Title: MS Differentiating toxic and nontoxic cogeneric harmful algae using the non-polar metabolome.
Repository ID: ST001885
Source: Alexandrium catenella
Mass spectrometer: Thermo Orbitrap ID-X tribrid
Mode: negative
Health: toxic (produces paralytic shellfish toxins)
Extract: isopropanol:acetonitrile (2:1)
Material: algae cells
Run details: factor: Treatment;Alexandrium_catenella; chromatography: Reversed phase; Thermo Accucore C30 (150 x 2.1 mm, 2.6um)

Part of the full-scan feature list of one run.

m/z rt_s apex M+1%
1153.942 337 1.3e5 54
677.572 337 9.6e4 -
368.999 337 8.2e4 -
333.018 337 7.5e4 -
209.004 337 7.1e4 -
787.594 337 2.9e5 45
797.579 337 1.6e5 47
273.017 337 1.0e5 -
593.082 337 1.0e5 -
1179.958 338 2.4e5 86
241.011 338 1.0e5 -
383.014 338 7.7e4 -
1045.680 338 9.0e4 -
365.004 338 7.4e4 -
594.490 339 9.4e4 -
515.016 339 8.4e4 -
1039.565 339 8.0e4 -
336.992 339 7.4e4 -
1007.006 339 2.9e5 -
1088.664 339 2.3e5 59
805.620 339 1.9e5 52
1011.571 339 1.4e5 73
1121.694 339 1.3e5 95
821.579 339 8.2e4 -
194.989 339 8.2e4 -
549.018 339 8.0e4 -
983.683 339 8.0e4 -
1091.991 339 7.5e4 -
621.557 339 7.1e4 -
1231.973 340 3.4e5 87
970.563 340 3.4e5 85
1204.977 340 2.9e5 -
987.561 340 1.6e5 -
1047.547 340 1.0e5 -
681.531 340 9.3e4 -
1249.981 340 8.9e4 -
1230.976 340 8.8e4 -
294.179 340 7.4e4 -
495.443 340 3.4e5 36
397.889 340 1.9e5 -
942.660 340 1.6e5 77
795.563 340 1.5e5 50
601.460 340 1.2e5 -
1061.623 340 1.1e5 -
861.610 340 8.5e4 51
847.538 340 8.1e4 -
1156.652 340 7.9e4 84
988.493 340 7.9e4 -
949.678 340 7.7e4 -
1006.002 341 4.3e5 -
1161.820 341 1.7e5 73
975.944 341 1.5e5 57
703.494 341 1.4e5 -
1086.784 341 1.2e5 79
993.560 341 1.1e5 -
685.487 341 9.5e4 -
945.650 341 9.2e4 -
316.948 341 8.7e4 -
1010.647 341 8.4e4 -
415.021 341 7.8e4 -
702.498 341 7.3e4 -
452.923 341 7.0e4 -
293.176 342 3.6e5 -
593.487 342 2.6e5 -
745.578 342 2.2e5 59
971.666 342 2.1e5 59
542.492 342 1.6e5 37
994.563 342 1.3e5 -
1008.009 342 1.2e5 -
691.515 342 1.1e5 -
213.015 342 9.6e4 -
176.998 342 8.3e4 -
579.027 342 8.2e4 -
665.409 342 8.2e4 -
396.891 342 7.8e4 -
661.030 342 7.5e4 -
433.048 342 7.4e4 -
639.477 342 4.3e5 39
248.961 342 4.2e5 -
1113.654 342 1.6e5 57
358.994 342 1.4e5 -
564.408 342 1.2e5 -
595.542 342 1.1e5 -
401.005 342 1.0e5 -
315.007 342 9.6e4 -
405.071 342 8.6e4 -
351.008 342 8.5e4 -
384.935 342 8.3e4 -
501.000 342 8.2e4 -
659.487 342 8.0e4 -
547.399 342 8.0e4 -
284.997 342 7.6e4 -
365.024 342 7.5e4 -
611.033 342 7.5e4 -
333.017 342 7.2e4 -
643.039 342 7.0e4 -
1247.311 343 2.5e5 112
565.405 343 2.5e5 37
591.404 343 1.8e5 39
722.487 343 1.6e5 -
590.408 343 9.7e4 -
629.024 343 8.5e4 -
1366.980 343 8.0e4 -
645.467 343 7.4e4 -
1158.841 343 8.4e4 74
1550.032 343 8.1e4 -
883.577 344 1.7e5 54
896.509 344 1.5e5 -
769.474 344 1.1e5 -
961.496 344 2.2e5 55
975.509 345 3.2e5 84
1080.557 345 1.5e5 75
929.568 345 1.4e5 71
1000.529 345 2.9e5 68
1096.526 345 1.9e5 -
1673.919 345 1.8e5 45
1187.503 345 1.1e5 -
1007.485 345 1.1e5 76
633.619 345 9.3e4 -
974.819 345 8.3e4 -
1320.919 345 7.9e4 -
1067.545 345 7.9e4 -
1666.962 345 7.2e4 -
245.002 345 7.1e4 -
1057.504 346 1.6e5 88
1229.550 346 1.1e5 -
1132.472 346 1.0e5 89
1197.544 346 1.0e5 -
679.020 346 8.2e4 -
1896.082 347 2.7e5 94
1991.074 347 2.7e5 80
200.859 347 2.1e5 -
173.436 347 2.1e5 -
1121.519 347 1.4e5 60
1990.069 347 1.4e5 -
1083.534 347 1.2e5 -
1028.533 347 9.2e4 -
1165.537 347 8.9e4 -
996.516 347 8.8e4 -
1027.529 347 8.7e4 -
1055.532 347 2.2e5 -
1083.466 347 1.8e5 77
212.911 347 1.8e5 -
1115.540 347 1.5e5 -
1071.520 347 1.4e5 48
1179.553 347 1.2e5 52
1672.914 347 1.0e5 -
258.901 347 7.1e4 -
1095.523 348 2.7e5 -
1133.531 348 1.3e5 103
1038.546 348 1.1e5 71
1115.509 348 9.0e4 -
418.996 348 8.0e4 -
691.501 348 8.0e4 -
1002.536 348 7.9e4 -
264.991 348 7.6e4 -
1908.060 348 2.0e5 103
1041.499 348 1.4e5 -
1113.499 348 1.1e5 -
529.031 348 1.0e5 -
1237.641 348 8.4e4 -
280.984 348 7.9e4 -
1211.559 348 7.9e4 105
610.541 349 4.2e5 37
969.525 349 2.8e5 87
955.583 349 2.1e5 57
1116.543 349 1.5e5 -
1147.547 349 1.1e5 -
1084.537 349 1.0e5 -
1188.506 349 9.4e4 -
1231.718 349 8.6e4 109
247.000 349 7.3e4 -
909.593 349 2.3e5 62
988.710 349 1.9e5 75
724.519 349 1.6e5 44
757.543 349 7.3e4 -
921.503 350 3.7e5 -
678.529 350 7.7e4 -
749.499 351 3.2e5 51
748.503 351 8.4e4 -
1020.676 351 1.4e5 76
801.574 351 1.3e5 -
1906.049 351 8.6e4 182
1957.072 352 1.7e5 151
680.515 352 8.4e4 -
922.506 353 2.2e5 39
681.512 353 3.8e5 39
987.561 353 1.3e5 -
218.989 353 7.4e4 -
1086.518 354 3.0e5 79
981.525 354 1.3e5 -
1662.873 354 1.2e5 115
953.529 354 9.3e4 -
401.005 354 8.1e4 -
1396.765 354 8.0e4 -
1154.506 354 7.8e4 -
326.988 354 7.3e4 -
156.981 354 1.9e5 -
1008.502 354 1.4e5 73
397.889 354 1.1e5 -
